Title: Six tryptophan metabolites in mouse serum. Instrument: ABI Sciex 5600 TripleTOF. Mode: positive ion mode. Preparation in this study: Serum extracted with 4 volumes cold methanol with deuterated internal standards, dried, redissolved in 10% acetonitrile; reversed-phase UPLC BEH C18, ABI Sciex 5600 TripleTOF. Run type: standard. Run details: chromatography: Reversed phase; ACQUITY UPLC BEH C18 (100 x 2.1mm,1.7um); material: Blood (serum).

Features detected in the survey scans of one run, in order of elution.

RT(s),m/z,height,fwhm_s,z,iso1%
1010,415.7795,1.7e3,21,-,-
1012,764.5351,2.7e3,10,-,-
1012,799.5390,2.7e3,29,-,-
1012,758.4819,2.6e3,14,-,-
1012,411.7693,2.4e3,26,-,-
1012,773.5407,1.9e3,26,-,-
1015,832.5856,4.0e4,178,-,-
1015,787.5949,6.7e3,145,-,-
1015,812.0270,2.7e3,26,-,-
1015,878.5361,2.0e3,19,-,-
1015,430.2488,2.0e3,40,-,-
1015,408.7496,1.7e3,19,-,-
1015,664.4561,1.7e3,14,-,-
1017,438.3796,5.1e3,19,-,-
1017,399.3096,4.7e3,21,-,-
1017,802.0431,3.3e3,78,-,-
1017,797.5870,3.1e3,40,1,76
1017,776.5722,2.4e3,26,-,-
1017,906.5638,1.7e3,21,-,-
1017,836.6031,1.6e3,21,-,-
1019,784.5852,2.2e5,354,-,-
1019,766.5641,5.4e3,14,-,-
1019,848.5606,4.5e3,48,-,-
1019,795.6088,4.5e3,19,-,-
1019,846.5517,3.1e3,19,-,-
1019,880.5003,2.3e3,14,-,-
1019,801.5881,2.2e3,7,-,-
1019,406.2495,1.6e3,12,-,-
1022,823.5470,4.0e3,36,-,-
1022,774.5780,3.0e3,19,-,-
1022,804.9930,2.9e3,10,-,-
1022,720.5589,2.1e3,14,-,-
1022,788.5184,1.8e3,33,-,-
1022,756.1958,1.7e3,26,-,-
1022,897.5632,1.6e3,29,-,-
1024,786.5925,2.9e4,211,-,-
1024,482.4058,4.1e3,19,-,-
1024,826.0437,3.2e3,17,-,-
1024,526.4318,2.6e3,14,-,-
1024,834.5424,2.4e3,17,-,-
1024,742.5395,2.3e3,40,-,-
1024,870.5397,2.1e3,17,-,-
1024,758.6862,2.0e3,17,-,-
1026,443.3338,5.4e3,19,1,36
1026,789.5514,3.6e3,12,-,-
1026,394.3543,2.9e3,19,-,-
1026,802.0561,2.6e3,21,-,-
1026,788.6031,2.4e3,29,-,-
1026,838.5512,2.3e3,17,-,-
1026,439.3865,2.2e3,12,-,-
1026,872.5604,2.0e3,17,-,-
1026,504.3433,1.9e3,17,-,-
1026,487.3626,1.6e3,31,-,-
1029,766.5759,4.4e3,26,-,-
1029,433.2496,4.0e3,14,-,-
1029,794.5663,3.9e3,21,-,-
1029,805.0471,2.7e3,26,-,-
1029,389.2664,2.1e3,26,-,-
1029,855.5774,1.7e3,24,-,-
1031,833.5895,2.5e4,164,-,-
1031,819.6041,6.0e3,26,-,-
1031,811.5264,5.9e3,17,-,-
1031,746.5707,5.6e3,19,-,-
1031,787.5336,4.3e3,26,2,70
1031,835.5985,4.1e3,45,-,-
1031,783.6477,3.1e3,7,-,-
1031,806.0645,2.7e3,31,-,-
1031,256.2626,2.4e3,10,-,-
1031,875.5673,2.4e3,24,-,-
1031,720.5528,1.9e3,12,-,-
1034,794.6023,9.0e3,43,-,-
1034,811.5371,4.1e3,74,2,69
1034,385.1645,2.7e3,7,1,27
1034,718.5757,1.9e3,17,-,-
1034,371.2585,1.8e3,31,-,-
1034,757.1908,1.8e3,21,-,-
1036,821.5912,5.8e3,128,-,-
1036,824.5729,5.4e3,12,-,-
1036,786.5367,4.3e3,14,-,-
1036,778.0683,3.2e3,17,-,-
1036,876.5931,3.2e3,19,-,-
1036,788.5916,3.0e3,12,-,-
1036,813.0456,2.7e3,14,-,-
1036,650.4475,2.1e3,24,-,-
1038,758.4537,3.6e3,14,-,-
1038,816.5819,3.5e3,7,-,-
1038,814.5668,3.2e3,26,-,-
1038,810.5205,2.2e3,24,-,-
1038,899.5089,2.0e3,10,-,-
1038,795.5844,1.9e3,19,-,-
1041,850.5834,4.9e3,24,-,-
1041,797.5920,3.8e3,19,-,-
1041,802.0335,3.1e3,24,1,33
1041,504.3414,2.8e3,19,-,-
1041,812.6133,2.4e3,10,-,-
1041,845.5301,2.1e3,17,-,-
1041,770.0683,1.6e3,19,-,-
1043,810.5352,4.2e3,7,-,-
1043,826.5426,2.8e3,36,1,45
1045,800.5802,6.6e3,71,-,-
1045,796.5217,4.0e3,33,-,-
1045,391.2762,3.9e3,43,-,-
1045,740.5158,3.5e3,29,-,-
1045,803.9941,2.5e3,10,-,-
1048,842.5196,4.0e3,19,1,53
1048,816.5813,3.6e3,14,-,-
1048,770.0552,3.4e3,36,-,-
1048,399.7681,2.0e3,10,-,-
1050,787.0327,5.9e3,24,-,-
1050,781.0473,5.0e3,17,-,-
1050,812.6021,3.6e3,19,-,-
1050,875.5882,3.6e3,12,-,-
1050,757.6267,3.5e3,26,-,-
1050,831.5726,3.1e3,12,-,-
1050,800.5364,2.7e3,12,-,-
1050,768.5503,2.1e3,24,-,-
1050,430.7501,1.9e3,12,-,-
1050,813.5275,1.9e3,19,-,-
1053,798.5330,5.2e3,14,-,-
1053,801.5423,4.6e3,14,-,-
1053,848.5448,3.9e3,26,-,-
1053,856.5821,3.2e3,21,-,-
1053,822.5641,3.1e3,17,-,-
1053,623.5031,1.8e3,38,-,-
1055,766.5326,6.1e3,21,-,-
1055,773.6024,4.0e3,17,-,-
1055,755.5329,3.6e3,17,-,-
1055,778.5606,3.6e3,24,-,-
1055,807.0642,3.4e3,17,-,-
1055,759.4334,3.4e3,21,-,-
1055,782.1073,3.2e3,12,-,-
1055,795.5685,2.1e3,14,-,-
1055,811.5470,1.7e3,24,-,-
1055,870.5451,1.6e3,14,-,-
1057,745.5960,6.0e3,10,-,-
1057,787.5410,5.5e3,14,-,-
1057,757.1466,4.7e3,38,-,-
1057,789.5521,2.9e3,21,-,-
1057,747.5812,2.6e3,12,-,-
1057,779.0489,2.2e3,12,-,-
1057,821.5294,1.9e3,26,-,-
1057,718.5747,1.8e3,31,-,-
1060,811.6028,1.2e4,105,-,-
1060,795.6117,6.3e3,40,-,-
1060,788.5280,3.7e3,24,-,-
1060,785.5305,3.0e3,21,-,-
1060,409.7541,2.6e3,19,-,-
1060,409.2455,2.6e3,38,-,-
1060,758.4432,1.9e3,21,-,-
1062,732.5541,3.3e4,105,-,-
1062,819.5785,3.3e3,26,-,-
1062,724.5281,3.2e3,10,-,-
1062,846.5498,3.2e3,17,-,-
1062,791.0574,2.6e3,36,-,-
1062,410.2444,1.9e3,12,-,-
1062,789.0253,1.6e3,12,-,-
1064,774.5727,4.9e3,40,-,-
1064,851.5907,3.7e3,14,-,-
1064,782.0647,3.5e3,19,-,-
1064,808.0436,3.0e3,10,-,-
1064,797.5973,2.4e3,14,-,-
1067,802.5375,9.9e3,71,-,-
1067,811.0463,3.4e3,21,-,-
1067,817.5830,3.3e3,10,-,-
1067,811.5342,2.8e3,36,2,74
1067,767.5439,2.6e3,36,-,-
1067,651.4480,2.2e3,12,-,-
1067,391.7758,2.1e3,38,-,-
1067,771.0636,2.0e3,26,-,-
1067,369.3500,2.0e3,33,-,-
1067,797.5518,2.0e3,24,-,-
1069,407.7489,9.1e3,112,-,-
1069,848.5337,4.3e3,21,-,-
1069,779.5386,3.3e3,12,-,-
1069,725.5291,2.0e3,14,-,-
1069,420.7584,1.9e3,14,-,-
1069,827.5299,1.9e3,7,-,-
1069,763.5837,1.7e3,24,-,-
1072,733.5573,1.8e4,88,1,31
1072,757.1548,7.0e3,50,-,-
1072,850.5785,7.0e3,14,-,-
1072,754.5381,5.0e3,55,-,-
1072,771.5725,3.6e3,40,-,-
1072,812.5472,3.2e3,12,1,74
1072,745.6001,1.9e3,29,-,-
1072,436.2602,1.8e3,17,-,-
1074,478.3296,1.6e4,207,-,-
1074,764.5238,1.5e4,107,-,-
1074,650.4364,3.5e3,29,-,-
1074,861.4966,3.2e3,19,-,-
1074,799.0276,3.0e3,7,-,-
1074,874.5850,2.9e3,14,-,-
1074,409.2507,2.4e3,29,-,-
1074,403.7805,1.9e3,24,-,-
1076,792.5864,9.2e3,40,-,-
1076,819.5958,8.6e3,64,-,-
1076,822.5962,7.0e3,76,1,54
1076,801.5841,4.6e3,24,-,-
1076,794.5677,4.6e3,12,1,53
1076,406.2497,2.5e3,43,-,-
1076,785.0300,2.2e3,14,-,-
1076,624.5060,1.9e3,12,-,-
1076,184.0741,1.8e3,17,-,-
1076,690.5412,1.7e3,10,-,-
1079,757.1726,6.5e3,17,1,40
1079,852.4640,3.2e3,14,-,-
1079,823.5841,1.9e3,14,-,-
1079,724.5242,1.9e3,14,-,-
1079,896.5653,1.7e3,14,-,-
1081,780.5536,2.1e5,95,1,51
1081,787.5291,8.8e3,43,1,55
1081,769.5655,7.0e3,12,-,-
1081,409.7556,2.6e3,24,-,-
1081,339.1619,2.6e3,17,-,-
1081,794.0699,2.5e3,10,-,-
1081,776.5837,1.6e3,26,-,-
1083,759.5734,1.5e6,71,1,32
1083,778.5474,5.9e3,36,-,-
1083,860.4948,4.5e3,12,-,-
1083,800.5777,4.1e3,33,-,-
1083,758.1566,3.5e3,14,-,-
1083,826.5477,2.1e3,17,-,-
1083,748.5167,2.1e3,29,-,-
1083,812.5296,2.1e3,29,-,-
1083,758.4017,1.7e3,36,-,-
1086,803.5412,8.3e3,59,-,-
1086,765.5266,7.9e3,81,1,64
1086,799.5313,4.6e3,29,1,67
1086,782.0550,4.0e3,14,-,-
1086,502.3302,2.3e3,12,-,-
1086,809.6479,2.0e3,17,-,-
1086,801.0363,2.0e3,17,-,-
1086,800.5606,1.9e3,33,-,-
1088,746.5662,5.4e3,17,-,-
1088,757.6195,3.8e3,17,-,-
1088,828.5633,3.4e3,12,-,-
1088,816.5563,2.5e3,7,-,-
1088,797.5814,2.3e3,10,-,-
1088,872.5627,1.7e3,12,-,-
1091,756.1593,1.3e4,105,-,-
1091,762.5833,9.4e3,86,-,-
1091,758.3705,3.1e3,29,-,-
1091,801.0482,3.1e3,17,-,-
1091,823.6063,3.0e3,14,-,-
1091,653.4355,1.9e3,14,-,-
1093,790.5587,1.7e4,55,-,-
1093,781.0556,9.3e3,38,-,-
1093,779.0523,3.7e3,17,-,-
1093,799.5538,3.3e3,10,-,-
1093,775.5609,3.0e3,21,-,-
1093,773.5866,3.0e3,24,-,-
1093,844.5403,3.0e3,12,-,-
1093,750.5431,2.7e3,29,-,-
1093,849.5602,2.6e3,29,-,-
1093,841.5107,2.5e3,17,-,-
1093,803.0293,1.7e3,19,-,-
1095,787.0329,7.9e3,64,-,-
1095,792.5723,7.1e3,14,-,-
1095,748.5885,3.7e3,19,-,-
1095,831.5813,3.7e3,7,-,-
1095,822.5407,3.3e3,17,-,-
1095,758.1447,2.8e3,29,-,-
1095,184.0729,1.7e3,29,-,-
1098,777.5443,8.4e3,48,-,-
1098,788.5297,5.9e3,21,-,-
1098,479.3326,5.5e3,119,-,-
1098,812.5467,4.0e3,10,-,-
1098,796.5271,3.6e3,24,-,-
1098,800.0366,2.9e3,31,-,-
1098,799.0329,2.8e3,21,-,-
1098,792.0573,1.6e3,21,-,-
1100,761.5796,4.9e4,109,-,-
1100,772.5491,4.0e3,40,-,-
1100,783.6373,1.8e3,19,-,-
1102,758.5701,2.1e6,112,-,-
1102,774.5636,7.7e3,55,-,-
1102,406.7482,4.9e3,48,2,42
1102,339.1658,4.1e3,36,-,-
1102,816.5882,3.8e3,24,-,-
1102,768.5550,3.5e3,24,-,-
1102,823.5949,3.2e3,10,-,-
1102,782.0827,3.0e3,50,-,-
1102,831.5680,2.8e3,29,-,-
1102,760.1935,2.6e3,14,-,-
1102,724.5277,2.5e3,12,-,-
1102,763.5820,2.4e3,17,-,-
1102,825.5943,1.9e3,14,-,-
1102,540.4458,1.8e3,19,-,-
1102,814.5320,1.7e3,21,-,-
1105,788.0313,5.0e3,38,-,-
1105,650.4360,4.5e3,12,-,-
1105,819.6101,4.4e3,24,-,-
1105,785.5283,3.1e3,14,-,-
1105,782.0668,3.0e3,14,-,-
1107,408.2501,5.8e3,105,2,80
1107,793.5627,4.4e3,29,-,-
1107,760.1419,2.5e3,17,-,-
1107,718.5873,2.3e3,21,-,-
1110,769.5581,7.9e3,48,-,-
1110,759.6456,7.4e3,19,-,-
1110,812.5981,4.4e3,17,-,-
1110,835.6061,3.8e3,17,-,-
1112,758.4390,4.4e3,10,-,-
1112,816.5759,4.2e3,17,-,-
1112,767.5370,3.8e3,19,-,-
1112,768.5905,3.1e3,36,-,-
1112,790.0348,2.9e3,26,-,-
1112,771.0599,2.6e3,19,-,-
1112,773.5507,2.4e3,52,-,-
1112,759.6666,2.3e3,17,-,-
1112,795.5566,2.3e3,10,-,-
1112,755.5442,2.0e3,26,-,-
1114,337.1679,5.3e3,133,-,-
1114,799.5374,4.5e3,17,-,-
1114,747.5724,4.4e3,17,-,-
1114,811.5346,3.8e3,14,-,-
1114,496.4196,2.7e3,21,-,-
1114,850.5773,2.3e3,29,-,-
1114,766.5751,2.0e3,17,-,-
1114,797.5918,1.9e3,12,-,-
1114,408.3704,1.6e3,24,-,-
1117,757.1572,9.0e3,31,-,-
1117,786.5300,8.2e3,88,-,-
1117,706.4666,4.9e3,36,-,-
1117,835.5963,4.6e3,12,-,-
1117,775.5704,3.5e3,43,-,-
1117,823.6021,2.9e3,24,-,-
1117,788.0390,2.6e3,19,2,152
1117,758.6369,2.5e3,26,-,-
1117,824.5561,2.3e3,24,-,-
1119,757.6212,4.4e3,17,-,-
1119,826.5987,3.8e3,36,-,-
1119,780.0647,3.7e3,17,-,-
1119,862.5001,2.4e3,14,-,-
1119,824.5770,2.1e3,33,-,-
1119,858.5941,1.9e3,21,-,-
1119,392.2807,1.9e3,17,-,-
1119,803.0578,1.8e3,12,-,-
1121,787.5386,6.9e3,24,-,-
1121,783.0839,3.4e3,14,-,-
1121,763.5757,2.9e3,17,-,-
1121,840.5726,2.9e3,52,-,-
1121,724.5203,2.4e3,24,-,-
1121,651.4363,2.1e3,19,-,-
1124,772.5851,5.9e3,69,-,-
1124,747.5813,4.4e3,24,-,-
1124,479.3287,3.4e3,21,-,-
1124,774.5870,3.0e3,17,-,-
1124,409.2464,2.7e3,17,-,-
1124,820.5240,2.5e3,40,-,-
1124,457.3478,2.3e3,29,-,-
1124,678.4601,1.9e3,14,-,-
1126,800.5546,4.6e3,17,-,-
1126,750.5513,4.4e3,24,-,-
1126,759.1711,3.9e3,26,-,-
1126,822.5318,2.3e3,14,-,-
1126,861.5060,2.1e3,48,-,-
1126,848.5605,2.1e3,17,-,-
1129,770.0609,6.9e3,62,1,29
1129,758.4555,4.3e3,21,-,-
1129,861.4945,3.0e3,55,-,-
1129,818.6191,2.8e3,24,-,-
1129,812.0433,2.5e3,24,-,-
1129,760.6761,2.4e3,17,-,-
1129,369.3484,2.2e3,10,-,-
1129,420.7546,1.9e3,31,-,-
1129,794.0456,1.9e3,12,-,-
1129,758.1855,1.8e3,17,-,-
1129,759.7061,1.8e3,19,-,-
1131,796.5775,4.2e3,19,-,-
1131,774.5537,3.7e3,21,-,-
1131,734.5706,3.4e3,29,-,-
1131,798.5674,3.1e3,7,1,60
1131,769.5952,2.0e3,36,-,-
1131,309.2289,1.9e3,14,-,-
1131,899.4895,1.8e3,17,-,-
1133,794.5699,6.8e3,31,-,-
1133,821.5850,3.0e3,24,1,83
1133,849.5546,3.0e3,12,-,-
1133,793.6049,2.8e3,14,-,-
1133,724.5315,2.7e3,14,-,-
1133,411.7703,2.5e3,31,-,-
1133,860.4926,2.5e3,7,-,-
1133,794.0614,1.9e3,14,-,-
1136,390.7735,8.4e3,81,-,-
1136,830.5716,7.6e3,21,-,-
1136,800.5800,5.4e3,12,-,-
1136,802.5492,4.8e3,14,-,-
1136,785.5290,4.6e3,19,2,79
1136,874.5709,3.6e3,43,-,-
1136,799.5480,2.7e3,19,-,-
1136,801.5934,2.0e3,14,-,-
1138,770.5685,1.0e4,29,1,41
1138,795.5978,4.9e3,17,1,73
1138,792.5528,4.9e3,24,-,-
1138,787.5301,4.2e3,17,1,73
1138,826.5425,2.5e3,26,-,-
1138,791.0620,2.3e3,29,-,-
1138,794.5399,2.1e3,19,-,-
1138,760.8524,1.9e3,14,-,-
